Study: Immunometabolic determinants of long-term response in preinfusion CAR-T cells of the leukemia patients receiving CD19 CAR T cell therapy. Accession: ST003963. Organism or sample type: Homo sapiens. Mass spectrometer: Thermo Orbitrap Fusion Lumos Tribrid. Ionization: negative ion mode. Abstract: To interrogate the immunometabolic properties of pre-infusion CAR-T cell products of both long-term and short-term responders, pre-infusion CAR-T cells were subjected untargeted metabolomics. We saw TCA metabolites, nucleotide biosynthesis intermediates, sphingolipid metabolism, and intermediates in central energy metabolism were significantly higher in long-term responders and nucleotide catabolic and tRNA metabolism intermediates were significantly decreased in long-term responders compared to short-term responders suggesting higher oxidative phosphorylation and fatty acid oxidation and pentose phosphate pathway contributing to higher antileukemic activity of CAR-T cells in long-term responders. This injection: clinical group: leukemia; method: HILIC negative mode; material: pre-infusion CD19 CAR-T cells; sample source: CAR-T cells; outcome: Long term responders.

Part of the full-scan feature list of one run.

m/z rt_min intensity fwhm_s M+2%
121.0295 2.59 2.8e5 3 -
101.0244 2.60 2.5e5 4 -
112.9821 2.60 4.8e4 3 -
113.9942 2.62 8.1e4 9 -
112.9892 2.64 1.6e5 9 -
258.9578 2.65 2.8e4 59 -
115.0400 2.66 3.1e5 2 -
93.0094 2.66 2.9e5 21 -
131.0349 2.66 5.9e4 11 -
121.0295 2.67 3.0e5 5 -
158.9459 2.67 4.6e4 19 -
202.1087 2.69 5.2e4 14 -
202.0394 2.69 3.7e4 7 -
202.0115 2.69 2.8e4 6 -
116.0099 2.70 5.3e4 35 -
171.8475 2.70 2.6e4 34 -
169.8495 2.70 7.1e4 38 -
353.0489 2.70 3.8e4 26 -
121.0295 2.72 2.9e5 3 -
113.9942 2.72 7.4e4 9 -
201.3519 2.73 5.7e4 15 -
119.9761 2.73 5.4e4 42 -
139.9381 2.74 1.9e5 11 -
229.1442 2.74 4.2e4 139 -
80.9182 2.74 3.5e4 13 -
202.4753 2.75 8.9e4 8 -
186.1135 2.75 8.4e4 61 -
112.9991 2.76 2.8e5 20 -
112.9899 2.76 1.6e5 10 -
135.9499 2.76 5.1e4 11 -
87.0087 2.78 3.0e5 17 -
201.6826 2.78 8.5e4 15 -
202.0360 2.78 4.4e4 5 -
121.0295 2.78 2.9e5 5 -
94.9806 2.83 2.1e5 13 -
112.9893 2.83 1.4e5 4 -
213.0148 2.83 2.7e4 83 -
202.0564 2.84 8.0e4 5 -
202.4743 2.84 6.8e4 33 -
113.9942 2.85 8.3e4 9 -
202.0576 2.88 8.8e4 4 -
200.0028 2.89 2.0e5 53 -
102.0098 2.89 8.1e4 178 -
165.0192 2.90 1.7e5 91 -
72.9931 2.91 2.9e5 188 -
139.9381 2.91 1.7e5 57 -
109.9420 2.92 1.7e5 56 -
167.8515 2.92 6.0e4 34 -
85.9996 2.92 4.9e4 112 -
112.0234 2.92 2.8e4 84 -
121.0295 2.93 2.8e5 5 -
89.0244 2.93 2.5e5 11 -
112.9991 2.94 2.6e5 4 -
112.9892 2.94 1.6e5 7 -
288.0090 2.95 9.6e4 12 -
158.9465 2.95 4.5e4 20 -
85.0066 2.95 3.8e4 5 -
341.9659 2.96 1.1e5 89 -
121.0295 2.97 2.9e5 4 -
201.6859 2.97 7.4e4 4 -
75.0087 2.98 3.1e5 2 -
87.0087 2.99 2.8e5 12 -
112.9991 2.99 2.6e5 6 -
113.9942 2.99 6.8e4 4 -
93.0094 3.00 2.6e5 3 -
89.0244 3.00 2.5e5 16 -
112.9818 3.01 3.8e4 4 -
201.6818 3.02 4.3e4 5 -
202.0516 3.03 4.6e4 6 -
235.9537 3.03 2.8e4 22 -
202.0487 3.04 4.0e4 5 -
208.9345 3.04 3.4e4 85 -
93.0094 3.05 2.9e5 4 -
116.9343 3.06 2.7e5 12 -
264.9400 3.07 4.3e4 151 -
121.0295 3.09 3.1e5 6 -
202.0898 3.09 3.0e5 6 -
93.0094 3.10 2.8e5 5 -
112.9991 3.12 2.6e5 5 -
202.0450 3.12 6.3e4 5 -
135.9479 3.13 3.7e4 6 -
158.9467 3.13 2.7e4 6 -
137.0356 3.15 2.8e5 52 -
116.9343 3.17 2.6e5 7 -
93.0458 3.17 6.4e4 44 -
112.9824 3.18 4.5e4 13 -
288.0237 3.19 2.7e4 6 -
112.9991 3.20 2.9e5 11 -
93.0094 3.20 2.8e5 10 -
278.9871 3.20 3.7e4 178 -
121.0295 3.21 3.1e5 10 -
201.6828 3.21 6.6e4 10 -
85.0066 3.21 3.7e4 5 -
94.9806 3.22 2.3e5 23 -
202.0580 3.22 1.4e5 10 -
202.0501 3.22 8.9e4 8 -
191.1077 3.22 5.3e4 183 -
202.1086 3.22 5.1e4 10 -
157.0059 3.22 3.4e4 43 -
250.1447 3.24 2.1e5 185 -
317.1604 3.24 2.8e4 83 -
102.0278 3.24 2.8e4 65 -
89.0244 3.25 2.4e5 7 -
202.0612 3.25 2.1e5 7 -
287.9791 3.25 1.1e5 28 -
287.9755 3.25 9.3e4 97 -
333.0027 3.25 3.5e4 64 -
223.0277 3.26 2.7e4 79 -
196.0253 3.27 6.7e4 165 -
215.0512 3.27 4.0e4 170 -
221.1309 3.29 6.4e4 20 -
135.9479 3.30 3.2e4 13 -
112.9893 3.31 1.2e5 13 -
85.0060 3.31 3.1e4 5 -
201.6850 3.33 9.1e4 14 -
202.0452 3.34 6.1e4 13 -
202.0612 3.34 2.3e5 3 -
116.9343 3.34 2.2e5 29 -
202.0376 3.34 4.2e4 12 -
121.0295 3.35 2.9e5 7 -
79.9573 3.36 3.0e4 78 -
312.1720 3.36 2.7e4 55 -
122.0328 3.37 9.3e4 162 -
150.0018 3.37 2.7e4 168 -
178.2917 3.38 4.2e4 5 -
143.0713 3.39 1.6e5 111 -
139.0400 3.39 2.6e4 132 -
202.0553 3.42 1.2e5 12 -
217.0117 3.42 5.5e4 169 -
273.1343 3.42 4.2e4 93 -
238.9125 3.42 3.3e4 40 -
89.0244 3.44 2.7e5 33 -
202.4759 3.44 6.5e4 5 -
277.1840 3.44 3.6e4 43 -
122.9757 3.45 2.9e5 77 -
288.0089 3.46 8.4e4 28 -
135.9504 3.46 3.2e4 4 -
112.9892 3.47 1.1e5 6 -
202.0995 3.48 1.4e5 4 -
201.0711 3.48 7.0e4 26 -
202.1057 3.48 6.2e4 12 -
143.0462 3.48 3.9e4 156 -
89.8136 3.48 3.7e4 19 -
211.0976 3.50 3.1e4 179 -
202.0485 3.50 4.2e4 7 -
113.9942 3.51 5.5e4 14 -
85.0066 3.51 3.8e4 6 -
161.9356 3.52 5.4e4 29 -
171.0775 3.52 5.3e4 168 -
310.1407 3.52 3.5e4 84 -
93.0094 3.53 2.7e5 23 -
94.9806 3.53 2.5e5 21 -
202.0581 3.54 1.4e5 4 -
241.0015 3.54 2.9e4 37 -
276.9315 3.55 6.2e4 41 -
241.1443 3.55 3.5e4 156 -
112.9894 3.56 1.0e5 5 -
300.9679 3.56 5.8e4 41 -
336.8986 3.56 4.8e4 42 -
121.0295 3.57 2.9e5 10 -
215.0145 3.57 1.2e5 187 -
291.1997 3.57 2.8e4 65 -
115.0400 3.58 3.0e5 3 -
142.9249 3.58 2.7e4 36 -
197.0818 3.58 2.7e4 25 -
229.9693 3.58 5.0e4 61 -
206.1548 3.58 2.9e4 183 -
241.1805 3.58 2.9e4 96 -
722.5142 3.58 2.6e4 29 -
117.9287 3.59 2.0e5 5 -
165.0467 3.59 8.9e4 47 -
228.9729 3.59 2.9e4 59 -
163.0400 3.60 3.3e4 83 -
150.0421 3.60 2.9e4 42 -
112.9895 3.61 9.8e4 12 -
197.9582 3.62 4.6e4 35 -
220.1468 3.63 4.6e4 74 -
115.0400 3.64 3.1e5 4 -
202.4760 3.64 7.8e4 28 -
242.1033 3.64 6.1e4 101 -
137.9911 3.64 5.0e4 43 -
258.9752 3.64 2.6e4 29 -
307.9468 3.65 3.8e4 39 -
180.0418 3.67 2.9e4 71 -
219.0095 3.67 2.8e4 12 -
115.0400 3.67 3.1e5 3 -
92.0587 3.67 1.7e5 53 -
258.9208 3.67 6.0e4 35 -
201.3519 3.67 4.7e4 5 -
202.8095 3.67 4.4e4 7 -
268.1302 3.67 3.4e4 89 -
117.9287 3.68 2.0e5 30 -
198.9547 3.68 1.6e5 45 -
246.0462 3.68 3.5e4 19 -
202.0580 3.69 1.7e5 6 -
164.9839 3.69 4.3e4 28 -
339.9273 3.69 3.6e4 53 -
202.1120 3.69 3.4e4 6 -
351.1115 3.69 3.0e4 91 -
222.9908 3.70 3.8e4 35 -
116.0254 3.71 1.9e5 103 -
202.0963 3.71 1.6e5 39 -
202.0441 3.71 6.7e4 9 -
163.0594 3.71 3.6e4 23 -
222.1577 3.71 2.7e4 74 -
302.9280 3.72 3.6e4 30 -
357.9381 3.72 2.8e4 17 -
105.0172 3.73 8.6e4 41 -
112.9991 3.74 2.9e5 6 -
138.9875 3.74 1.9e5 46 -
201.6821 3.74 5.8e4 7 -
180.0300 3.74 3.1e4 57 -
94.9806 3.75 2.7e5 11 -
185.0457 3.75 4.0e4 177 -
202.0373 3.75 3.4e4 3 -
257.1393 3.75 3.1e4 98 -
202.0550 3.75 1.0e5 7 -
202.4731 3.75 8.5e4 9 -
202.0494 3.75 6.6e4 14 -
213.0769 3.75 4.3e4 89 -
215.1288 3.75 4.2e4 65 -
97.0658 3.76 5.8e4 83 -
170.9967 3.76 3.7e4 44 -
352.2129 3.76 3.6e4 53 -
163.0244 3.76 2.8e4 44 -
172.0616 3.77 3.6e4 93 -
112.9810 3.78 4.2e4 4 -
202.0994 3.79 1.3e5 6 -
199.0982 3.79 5.8e4 196 -
112.9991 3.80 2.9e5 7 -
129.0557 3.82 3.0e5 153 -
202.1088 3.82 4.9e4 7 -
235.1211 3.82 4.7e4 84 -
202.1161 3.82 2.7e4 5 -
202.0612 3.83 1.8e5 18 -
201.6855 3.83 8.0e4 5 -
293.0028 3.83 3.9e4 131 -
104.0208 3.84 4.3e4 39 -
121.0139 3.84 3.1e4 174 -
265.0747 3.85 1.5e5 165 -
202.0446 3.85 6.3e4 5 -
295.0851 3.85 3.3e4 172 -
257.9387 3.85 2.7e4 92 -
112.9894 3.86 9.7e4 23 -
201.0773 3.86 4.8e4 174 -
323.9610 3.86 4.3e4 129 -
227.1286 3.86 3.6e4 101 -
116.9344 3.87 8.8e4 12 -
243.1235 3.87 3.1e4 92 -
142.0202 3.87 2.9e4 97 -
201.6817 3.88 5.4e4 8 -
115.0400 3.91 2.8e5 6 -
157.0506 3.91 9.8e4 210 -
202.0442 3.91 4.8e4 12 -
257.1031 3.93 3.5e4 69 -
267.0904 3.94 1.2e5 122 -
232.9752 3.94 8.9e4 89 -
133.0506 3.95 5.9e4 98 -
227.0923 3.95 3.7e4 77 -
115.0400 3.98 3.0e5 3 -
202.1026 3.98 7.3e4 5 -
118.9182 3.98 5.3e4 33 -
186.0774 3.98 3.6e4 168 -
474.9642 4.00 7.0e4 163 -
172.9913 4.01 1.0e5 44 -
255.1965 4.03 3.8e4 87 -
115.0400 4.03 2.9e5 3 -
201.6861 4.03 7.2e4 4 -
117.0557 4.04 7.6e4 268 -
144.0666 4.05 4.2e4 101 -
202.0931 4.06 2.4e5 42 -
267.9340 4.06 3.8e4 52 -
227.1649 4.06 3.4e4 93 -
113.9940 4.06 3.0e4 3 -
202.0485 4.07 5.0e4 6 -
197.0819 4.12 3.3e4 48 -
115.0400 4.12 2.8e5 6 -
202.0535 4.12 9.7e4 7 -
121.0295 4.13 2.7e5 10 -
233.1546 4.13 1.4e5 222 -
202.0994 4.15 1.1e5 11 -
199.1710 4.15 3.0e4 110 -
112.9898 4.16 7.3e4 10 -
113.9943 4.16 4.4e4 21 -
291.9885 4.18 2.5e5 46 -
116.9344 4.18 8.4e4 10 -
178.2919 4.18 4.2e4 4 -
243.0062 4.18 4.0e4 89 -
235.9735 4.18 2.7e4 53 -
202.0612 4.19 1.8e5 6 -
242.9664 4.19 1.4e5 40 -
241.1080 4.19 5.3e4 120 -
268.9630 4.19 2.7e4 32 -
227.2013 4.20 2.7e4 118 -
202.1087 4.21 4.3e4 29 -
229.1078 4.21 3.1e4 39 -
202.4723 4.22 6.7e4 15 -
115.0400 4.23 2.9e5 10 -
202.0455 4.23 6.9e4 7 -
294.1790 4.24 9.6e4 119 -
144.0454 4.24 4.5e4 29 -
202.1125 4.24 3.7e4 20 -
432.9536 4.25 8.0e4 51 -
195.1388 4.25 2.6e4 104 -
202.0541 4.26 8.4e4 6 -
291.9696 4.26 3.1e4 44 -
121.0295 4.27 2.8e5 5 -
111.0451 4.27 3.8e4 100 -
244.9650 4.28 9.7e4 38 -
269.2121 4.28 9.7e4 174 -
201.6831 4.28 7.2e4 8 -
237.1088 4.28 2.8e4 66 -
297.2433 4.29 7.9e4 98 -
221.1545 4.30 1.7e5 85 -
748.5293 4.30 1.2e5 11 -
750.5441 4.30 6.4e4 12 -
271.2276 4.30 3.8e4 90 -
744.5560 4.30 3.4e4 10 -
112.9893 4.31 7.9e4 18 -
87.0451 4.31 4.3e4 98 -
433.9547 4.31 2.8e4 31 -
243.9676 4.31 2.7e4 40 -
201.6861 4.32 7.9e4 3 -
746.5144 4.32 6.6e4 7 -
299.2590 4.33 2.7e4 99 -
112.9877 4.34 9.2e4 21 -
751.5482 4.34 3.1e4 11 -
236.1053 4.35 1.9e5 101 -
722.5142 4.35 1.8e5 7 -
341.9659 4.35 1.2e5 30 -
790.5614 4.35 5.0e4 8 -
115.0400 4.36 2.9e5 6 -
121.0294 4.36 2.4e5 3 -
202.0358 4.36 3.7e4 7 -
236.9711 4.38 1.2e5 39 -
202.0581 4.39 1.1e5 6 -
178.0511 4.39 4.3e4 32 -
271.1186 4.39 3.7e4 60 -
224.0929 4.39 3.5e4 84 -
240.9695 4.40 2.4e5 38 -
309.1707 4.40 4.1e4 56 -
223.9539 4.41 3.3e4 38 -
85.0066 4.41 3.1e4 12 -
112.9991 4.42 2.8e5 36 -
764.5248 4.42 6.6e4 6 -
121.0296 4.43 2.4e5 3 -
101.0244 4.43 2.0e5 132 -
135.0505 4.43 1.1e5 44 -
166.0145 4.43 7.7e4 89 -
403.8950 4.44 3.7e4 19 -
766.5397 4.45 1.5e5 6 22
115.0400 4.45 2.7e5 4 -
738.5087 4.47 5.2e4 5 -
231.9782 4.47 4.1e4 46 -
405.8921 4.47 3.4e4 15 -
177.0205 4.47 3.0e4 150 -
742.5400 4.48 9.5e4 6 -
219.9772 4.48 3.8e4 22 -
740.5239 4.49 4.4e4 4 -
237.9505 4.49 2.8e4 53 -
202.0611 4.50 1.5e5 17 -
201.6830 4.51 4.7e4 9 -
716.5239 4.52 5.2e4 5 -
245.8946 4.53 4.0e4 18 -
125.8999 4.53 2.9e4 25 -
124.9840 4.53 6.2e4 20 -
195.8553 4.53 5.6e4 15 -
339.9272 4.53 4.0e4 20 -
112.9992 4.54 2.5e5 5 -
202.0543 4.54 8.2e4 6 -
154.0986 4.54 7.0e4 57 -
201.3520 4.54 3.2e4 8 -
243.8992 4.56 9.5e4 20 -
202.4744 4.56 5.8e4 13 -
125.9001 4.57 3.1e4 8 -
202.0572 4.58 1.0e5 6 -
201.6862 4.59 5.5e4 5 -
225.9266 4.59 2.8e4 13 -
202.0898 4.60 2.0e5 8 -
112.9992 4.61 2.6e5 3 -
326.1106 4.61 3.0e4 23 -
243.0621 4.62 1.3e5 15 -
248.0399 4.62 7.7e4 26 -
112.9893 4.62 3.9e4 4 -
123.0873 4.62 3.5e4 58 -
197.0432 4.63 8.9e4 35 -
306.0578 4.65 1.2e5 11 -
92.0254 4.65 1.0e5 174 -
425.1236 4.66 6.4e4 40 -
279.0388 4.66 3.5e4 10 -
106.0411 4.70 3.4e4 6 -
259.1186 4.70 3.1e4 25 -
249.0777 4.70 2.9e4 12 -
497.1674 4.71 2.4e5 6 9
555.2204 4.71 4.1e4 12 -
761.5825 4.72 2.9e5 4 12
687.5452 4.72 5.8e4 4 -
764.5568 4.72 5.1e4 5 -
483.1517 4.73 4.5e4 6 -
202.4719 4.73 3.8e4 3 -
